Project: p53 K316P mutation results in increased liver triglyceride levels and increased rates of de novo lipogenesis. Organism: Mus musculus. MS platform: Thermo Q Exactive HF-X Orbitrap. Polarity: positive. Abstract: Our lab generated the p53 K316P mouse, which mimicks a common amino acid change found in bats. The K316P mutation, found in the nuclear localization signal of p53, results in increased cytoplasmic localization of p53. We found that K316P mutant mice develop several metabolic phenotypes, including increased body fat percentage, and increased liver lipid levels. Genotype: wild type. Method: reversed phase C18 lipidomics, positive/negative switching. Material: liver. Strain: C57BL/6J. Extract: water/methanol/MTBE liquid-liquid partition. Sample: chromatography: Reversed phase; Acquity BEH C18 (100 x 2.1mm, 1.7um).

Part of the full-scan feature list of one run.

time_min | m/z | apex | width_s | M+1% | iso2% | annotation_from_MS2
12.89 | 713.5499 | 3.2e7 | 6 | 50 | 12 |
12.94 | 632.6340 | 1.2e9 | 5 | 47 | 11 |
12.94 | 672.6264 | 2.7e8 | 7 | 47 | 11 |
12.94 | 650.6445 | 1.8e8 | 5 | 45 | 10 |
12.94 | 264.2686 | 1.3e8 | 5 | 19 | - |
12.94 | 614.6234 | 1.2e8 | 5 | 45 | 12 |
12.94 | 1322.2648 | 7.9e7 | 5 | 97 | 42 |
13.01 | 921.6946 | 4.7e7 | 14 | 69 | - | C59H94NaO6+
13.03 | 966.7553 | 2.1e8 | 7 | 70 | - | TG 60:13, C63H96O6 [M+NH4]+
13.03 | 971.7106 | 3.6e7 | 7 | 70 | - |
13.05 | 1447.9648 | 1.0e8 | 8 | 90 | - |
13.05 | 1464.9913 | 4.3e7 | 8 | 88 | - |
13.07 | 242.2843 | 3.4e7 | 186 | 18 | - |
13.10 | 916.7390 | 2.6e8 | 12 | 65 | - |
13.10 | 1497.9800 | 9.4e7 | 7 | 97 | 47 |
13.10 | 571.4722 | 4.2e7 | 10 | 40 | - | C37H63O4+
13.10 | 1515.0068 | 4.1e7 | 7 | 93 | 48 |
13.10 | 652.6600 | 4.1e7 | 5 | 45 | 10 |
13.14 | 866.7230 | 1.7e8 | 18 | - | - | TG 52:7, C55H92O6 [M+NH4]+
13.14 | 597.4877 | 1.7e8 | 12 | 44 | - | C39H65O4+
13.14 | 947.7095 | 1.3e8 | 7 | 66 | 26 |
13.14 | 897.6938 | 6.6e7 | 10 | 63 | - |
13.14 | 963.6835 | 4.6e7 | 7 | 64 | 28 |
13.14 | 645.4875 | 3.1e7 | 8 | 49 | - |
13.17 | 942.7544 | 8.2e8 | 10 | 68 | - | C61H96O6 [M+NH4]+
13.17 | 992.7701 | 4.3e8 | 7 | 72 | 26 | TG 62:14, C65H98O6 [M+NH4]+
13.17 | 269.2263 | 2.3e8 | 7 | 22 | 2 |
13.17 | 647.5032 | 1.0e8 | 11 | 44 | - |
13.17 | 925.7278 | 5.6e7 | 10 | 63 | - |
13.17 | 997.7256 | 5.6e7 | 5 | 76 | 30 |
13.17 | 840.7073 | 5.0e7 | 16 | 54 | - | TG 50:6, C53H90O6 [M+NH4]+
13.17 | 871.6785 | 3.9e7 | 10 | 55 | 21 |
13.19 | 595.4721 | 5.1e7 | 12 | 43 | - | C39H63O4+
13.21 | 623.5032 | 9.0e7 | 8 | 46 | - |
13.21 | 1474.9792 | 8.8e7 | 11 | - | - |
13.21 | 1491.0083 | 4.1e7 | 7 | 89 | - |
13.21 | 1397.9488 | 3.1e7 | 7 | 85 | 43 |
13.23 | 1423.9645 | 2.7e8 | 7 | 88 | 41 |
13.23 | 1440.9915 | 1.0e8 | 7 | 88 | 43 |
13.23 | 1445.9465 | 7.1e7 | 5 | 88 | - |
13.26 | 867.7264 | 1.0e8 | 18 | - | - |
13.28 | 599.5035 | 2.1e9 | 9 | 42 | 10 |
13.28 | 1449.9813 | 1.5e9 | 8 | 91 | 43 |
13.28 | 1467.0071 | 6.0e8 | 8 | 89 | 44 |
13.28 | 892.7389 | 4.8e8 | 22 | 62 | - | TG 54:8, C57H94O6 [M+NH4]+
13.28 | 1471.9619 | 2.9e8 | 8 | 91 | 49 |
13.32 | 994.7861 | 1.6e8 | 7 | 72 | 28 | TG 62:13, C65H100O6 [M+NH4]+
13.35 | 968.7707 | 5.2e8 | 7 | 70 | - | TG 60:12, C63H98O6 [M+NH4]+
13.35 | 621.4879 | 9.3e7 | 11 | 45 | - |
13.35 | 816.7075 | 6.8e7 | 9 | 58 | 16 |
13.37 | 1475.9962 | 2.0e8 | 7 | 90 | 44 |
13.37 | 625.5194 | 1.3e8 | 8 | 45 | - | C41H69O4+
13.37 | 1493.0232 | 8.1e7 | 7 | 87 | 44 |
13.37 | 1497.9777 | 3.8e7 | 8 | 83 | 83 |
13.37 | 545.4570 | 3.4e7 | 9 | 40 | - |
13.39 | 842.7235 | 3.3e8 | 8 | 57 | 18 | TG 50:5, C53H92O6 [M+NH4]+
13.39 | 825.6968 | 2.8e7 | 8 | 56 | - | C53H93O6+
13.41 | 918.7547 | 1.5e9 | 15 | 67 | - |
13.41 | 868.7389 | 1.4e9 | 15 | 61 | - | TG 52:6, C55H94O6 [M+NH4]+
13.41 | 571.4724 | 1.8e8 | 8 | 39 | - |
13.41 | 851.7124 | 1.3e8 | 8 | 65 | - |
13.41 | 923.7101 | 1.2e8 | 11 | 64 | - |
13.41 | 873.6943 | 9.9e7 | 8 | 61 | - |
13.41 | 1020.8024 | 5.9e7 | 5 | 65 | 31 | C67H102O6 [M+NH4]+
13.41 | 897.6947 | 3.5e7 | 8 | 63 | - |
13.41 | 939.6844 | 3.5e7 | 12 | 55 | - |
13.41 | 889.6688 | 3.0e7 | 5 | 51 | - |
13.41 | 548.4760 | 2.9e7 | 8 | 19 | - |
13.44 | 597.4878 | 4.6e8 | 8 | 43 | - | C39H65O4+
13.44 | 901.7268 | 1.2e8 | 13 | 56 | - |
13.46 | 894.7543 | 2.2e9 | 14 | 63 | - |
13.46 | 877.7277 | 2.3e8 | 9 | 65 | - |
13.46 | 647.5034 | 2.0e8 | 8 | 48 | - |
13.46 | 899.7095 | 1.6e8 | 8 | 63 | - |
13.46 | 915.6837 | 3.4e7 | 9 | 66 | - |
13.46 | 964.8337 | 3.3e7 | 14 | 61 | - |
13.48 | 944.7701 | 2.5e9 | 8 | 68 | - | C61H102NO6+
13.48 | 949.7254 | 2.0e8 | 7 | 66 | - |
13.48 | 927.7431 | 1.7e8 | 8 | 70 | - |
13.48 | 965.7000 | 4.3e7 | 7 | 59 | 42 |
13.48 | 1014.8485 | 2.8e7 | 7 | 68 | - |
13.53 | 968.7699 | 4.8e8 | 7 | 68 | - | C63H102NO6+
13.53 | 994.7856 | 1.9e8 | 7 | 77 | - | TG 62:13, C65H100O6 [M+NH4]+
13.53 | 1425.9798 | 8.2e7 | 9 | 92 | 47 |
13.53 | 1443.0068 | 3.4e7 | 9 | 87 | 40 |
13.53 | 645.4874 | 3.3e7 | 7 | 49 | - | C41H66NaO4+
13.55 | 970.7837 | 4.6e8 | 7 | 60 | - | C63H104NO6+
13.57 | 1451.9957 | 5.3e8 | 8 | 90 | 42 |
13.57 | 1469.0223 | 2.2e8 | 8 | 90 | 41 |
13.57 | 602.5225 | 1.6e8 | 9 | 23 | 4 |
13.57 | 1473.9773 | 8.9e7 | 9 | 89 | - |
13.57 | 595.4722 | 8.7e7 | 8 | 38 | - |
13.57 | 627.5347 | 6.5e7 | 9 | 50 | 11 |
13.57 | 1277.3554 | 3.1e7 | 5 | 115 | 69 |
13.59 | 1478.0116 | 1.1e8 | 8 | 91 | 43 |
13.59 | 882.7546 | 9.2e7 | 8 | 65 | 20 | TG 53:6, C56H96O6 [M+NH4]+
13.59 | 856.7392 | 5.7e7 | 11 | 65 | 18 | TG 51:5, C54H94O6 [M+NH4]+
13.59 | 1495.0390 | 4.7e7 | 8 | 83 | 40 |
13.62 | 623.5035 | 2.2e8 | 13 | 46 | - |
13.62 | 649.5191 | 1.0e8 | 9 | 47 | 22 |
13.62 | 906.7547 | 1.0e8 | 7 | 60 | - |
13.64 | 920.7703 | 2.4e9 | 8 | 65 | - |
13.64 | 996.8005 | 1.3e8 | 11 | 74 | - | C65H106NO6+
13.64 | 932.7703 | 5.8e7 | 7 | 69 | - | TG 57:9, C60H98O6 [M+NH4]+
13.64 | 941.7007 | 4.3e7 | 7 | 55 | - |
13.64 | 905.7501 | 4.2e7 | 8 | - | - |
13.66 | 818.7234 | 2.7e8 | 7 | 60 | 18 |
13.66 | 925.7257 | 1.6e8 | 7 | 68 | - |
13.66 | 495.4410 | 1.2e8 | 7 | 35 | - | C31H59O4+
13.66 | 740.6763 | 1.1e8 | 7 | 52 | 14 |
13.66 | 521.4568 | 4.8e7 | 7 | 41 | - | C33H61O4+
13.66 | 792.7075 | 4.4e7 | 7 | 48 | 15 | TG 46:2, C49H90O6 [M+NH4]+
13.66 | 953.7571 | 2.8e7 | 15 | - | - |
13.68 | 972.7995 | 3.2e8 | 7 | 56 | - |
13.68 | 621.4879 | 1.1e8 | 7 | 45 | - |
13.71 | 844.7391 | 1.3e9 | 8 | 60 | 18 |
13.71 | 573.4880 | 1.1e9 | 8 | 43 | - |
13.71 | 547.4724 | 3.0e8 | 8 | 38 | - |
13.71 | 875.7103 | 2.3e8 | 8 | 61 | - | C55H96O6 [M+Na]+
13.71 | 849.6947 | 8.6e7 | 7 | 61 | - |
13.71 | 827.7131 | 7.5e7 | 8 | 58 | 18 |
13.71 | 891.6845 | 3.6e7 | 7 | 61 | 29 |
13.73 | 870.7549 | 3.6e9 | 15 | 62 | 20 | C55H100NO6+
13.73 | 853.7285 | 2.6e8 | 16 | 62 | 19 |
13.73 | 940.8350 | 3.2e7 | 16 | 73 | - |
13.73 | 954.8481 | 2.9e7 | 8 | 54 | 25 |
13.75 | 896.7704 | 4.7e9 | 8 | 62 | - | TG 54:6, C57H98O6 [M+NH4]+
13.75 | 599.5038 | 1.6e9 | 7 | 44 | - |
13.75 | 879.7438 | 4.4e8 | 7 | 64 | - |
13.75 | 901.7254 | 2.2e8 | 5 | 67 | - |
13.75 | 571.4726 | 1.1e8 | 7 | 40 | - |
13.79 | 597.4881 | 3.5e8 | 11 | 45 | - |
13.79 | 929.7589 | 1.3e8 | 8 | 68 | - |
13.82 | 920.7706 | 4.8e9 | 7 | 65 | - |
13.82 | 946.7862 | 1.8e9 | 8 | 68 | - |
13.82 | 903.7433 | 3.3e8 | 7 | 60 | - |
13.82 | 647.5035 | 2.3e8 | 7 | 49 | - |
13.84 | 925.7258 | 1.6e8 | 9 | 62 | - |
13.84 | 941.7016 | 3.3e7 | 8 | 63 | - |
13.86 | 951.7426 | 5.5e7 | 12 | 77 | - |
13.89 | 1454.0121 | 5.0e7 | 9 | 91 | 51 |
13.89 | 832.7389 | 4.5e7 | 8 | 64 | 18 | TG 49:3, C52H94O6 [M+NH4]+
13.89 | 1480.0285 | 2.9e7 | 8 | 69 | 35 |
13.91 | 858.7550 | 3.4e8 | 5 | 58 | 18 | TG 51:4, C54H96O6 [M+NH4]+
13.91 | 884.7707 | 2.8e8 | 7 | 58 | 19 |
13.91 | 651.5346 | 1.0e8 | 8 | 47 | 12 |
13.91 | 561.4881 | 7.3e7 | 5 | 50 | - |
13.91 | 587.5040 | 6.1e7 | 5 | 43 | - | C38H67O4+
13.93 | 948.8009 | 1.2e9 | 11 | 67 | - |
13.93 | 931.7745 | 1.1e8 | 11 | 83 | 27 |
13.93 | 951.8122 | 8.0e7 | 8 | - | - | C60H107N2O6+
13.93 | 953.7564 | 7.8e7 | 9 | 70 | 28 |
13.93 | 998.8172 | 7.5e7 | 8 | 71 | - | C65H108NO6+
13.95 | 922.7858 | 4.3e9 | 8 | 66 | 22 | TG 56:7, C59H100O6 [M+NH4]+
13.95 | 905.7590 | 4.2e8 | 8 | 64 | 21 |
13.95 | 927.7412 | 2.5e8 | 8 | 67 | - |
13.95 | 625.5192 | 2.4e8 | 11 | 45 | - |
13.95 | 649.5193 | 2.2e8 | 7 | 47 | - |
13.95 | 943.7153 | 4.2e7 | 7 | 66 | 23 |
13.95 | 992.8648 | 3.6e7 | 8 | 75 | 24 |
13.97 | 623.5036 | 3.2e8 | 7 | 45 | - |
13.97 | 901.7255 | 2.6e8 | 8 | 58 | - |
13.97 | 917.6992 | 3.5e7 | 9 | 70 | - |
13.97 | 966.8483 | 3.4e7 | 12 | 67 | - |
13.97 | 1426.3919 | 3.2e7 | 5 | 84 | - |
14.00 | 974.8164 | 2.9e8 | 11 | 70 | 29 | C63H108NO6+
14.00 | 934.7867 | 5.7e7 | 9 | 54 | - | TG 57:8, C60H100O6 [M+NH4]+
14.02 | 820.7389 | 2.5e8 | 7 | 59 | 15 | TG 48:2, C51H94O6 [M+NH4]+
14.02 | 547.4724 | 1.7e8 | 7 | 48 | - | C35H63O4+
14.02 | 851.7093 | 1.1e8 | 7 | 66 | - | C53H96O6 [M+Na]+
14.04 | 846.7548 | 3.4e9 | 5 | 58 | 19 | TG 50:3, C53H96O6 [M+NH4]+
14.04 | 573.4880 | 8.7e8 | 7 | 41 | - |
14.04 | 549.4881 | 4.9e8 | 5 | 36 | 7 | C35H65O4+
14.04 | 829.7285 | 7.8e7 | 5 | 51 | - | C53H97O6+
14.04 | 523.4722 | 3.1e7 | 7 | 28 | - |
14.07 | 898.7858 | 5.8e9 | 9 | 64 | 21 |
14.07 | 601.5191 | 1.5e9 | 8 | 41 | - | C39H69O4+
14.07 | 1701.4924 | 4.0e7 | 7 | 105 | 75 |
14.09 | 872.7705 | 1.2e10 | 8 | 62 | 20 |
14.09 | 575.5035 | 2.6e9 | 8 | 43 | - | C37H67O4+
14.09 | 599.5036 | 2.0e9 | 7 | 45 | - |
14.09 | 855.7438 | 8.5e8 | 7 | 57 | 22 |
14.09 | 881.7589 | 3.9e8 | 11 | 64 | - |
14.09 | 877.7252 | 1.8e8 | 16 | 61 | - |
14.09 | 1727.5072 | 7.9e7 | 7 | 117 | 77 |
14.09 | 1753.5235 | 4.5e7 | 8 | 131 | 76 |
14.09 | 837.7317 | 3.8e7 | 9 | 44 | - |
14.11 | 942.8504 | 4.3e7 | 15 | 52 | - |
14.11 | 893.6991 | 3.1e7 | 15 | 58 | - |
14.13 | 649.5190 | 1.6e8 | 7 | 42 | - |
14.16 | 922.7857 | 2.5e9 | 7 | 63 | - |
14.16 | 905.7577 | 1.9e8 | 7 | 62 | - |
14.16 | 623.5032 | 1.2e8 | 8 | 46 | - |
14.16 | 927.7411 | 9.0e7 | 7 | 60 | - |
14.20 | 953.7584 | 3.0e7 | 10 | - | - |
14.22 | 950.8163 | 1.1e9 | 10 | 66 | 23 |
14.22 | 860.7700 | 5.8e8 | 7 | 64 | 20 | TG 51:3, C54H98O6 [M+NH4]+
14.22 | 933.7897 | 1.1e8 | 10 | 63 | 25 |
14.22 | 587.5034 | 9.7e7 | 7 | 44 | - | C38H67O4+
14.22 | 563.5036 | 9.1e7 | 7 | 36 | 9 | C36H68O5 [M+H-H2O]+
